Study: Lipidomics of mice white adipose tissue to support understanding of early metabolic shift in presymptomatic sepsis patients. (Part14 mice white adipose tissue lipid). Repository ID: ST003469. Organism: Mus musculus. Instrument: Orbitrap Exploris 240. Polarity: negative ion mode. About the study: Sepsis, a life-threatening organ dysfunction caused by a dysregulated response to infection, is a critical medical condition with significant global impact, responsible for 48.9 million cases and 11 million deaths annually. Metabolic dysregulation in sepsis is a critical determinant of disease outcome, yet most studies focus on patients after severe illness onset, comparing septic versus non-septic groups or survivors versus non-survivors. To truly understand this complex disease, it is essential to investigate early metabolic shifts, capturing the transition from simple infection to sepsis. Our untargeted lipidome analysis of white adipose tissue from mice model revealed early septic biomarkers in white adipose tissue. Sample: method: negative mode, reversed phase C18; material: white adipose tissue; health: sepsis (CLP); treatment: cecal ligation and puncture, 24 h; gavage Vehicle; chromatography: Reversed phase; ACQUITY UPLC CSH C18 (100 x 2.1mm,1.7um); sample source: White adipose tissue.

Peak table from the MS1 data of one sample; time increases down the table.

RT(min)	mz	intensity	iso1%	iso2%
3.22	528.152	1.8e5	-	-
3.23	647.108	7.4e5	-	-
3.23	725.124	7.1e5	57	34
3.23	651.103	4.2e5	-	-
3.23	542.142	2.5e5	-	-
3.23	299.002	2.5e5	-	-
3.25	571.111	7.1e5	53	-
3.25	463.095	6.7e5	-	-
3.25	593.122	6.1e5	51	-
3.25	239.949	5.2e5	-	-
3.25	464.095	3.5e5	-	-
3.25	452.155	2.6e5	-	-
3.25	371.066	2.6e5	-	-
3.25	455.135	2.5e5	-	-
3.25	310.931	2.3e5	-	-
3.25	501.234	2.2e5	-	-
3.25	255.822	2.2e5	-	-
3.25	378.918	2.0e5	-	-
3.25	491.359	2.0e5	-	-
3.25	490.130	2.0e5	-	-
3.25	343.995	1.9e5	-	-
3.25	514.164	1.8e5	-	-
3.25	489.829	1.5e5	-	-
3.25	205.988	1.5e5	-	-
3.26	203.087	1.1e6	-	-
3.26	235.926	9.7e5	-	-
3.26	249.978	8.9e5	-	-
3.26	456.131	8.4e5	32	65
3.26	210.950	7.6e5	-	-
3.26	221.025	5.9e5	-	-
3.26	670.353	4.5e5	65	101
3.26	217.866	4.4e5	-	-
3.26	225.897	4.3e5	-	-
3.26	466.160	4.3e5	32	32
3.26	229.921	4.0e5	-	-
3.26	512.166	3.9e5	-	-
3.26	502.138	3.7e5	36	77
3.26	690.410	3.3e5	-	-
3.26	446.238	3.2e5	-	-
3.26	372.901	3.1e5	-	-
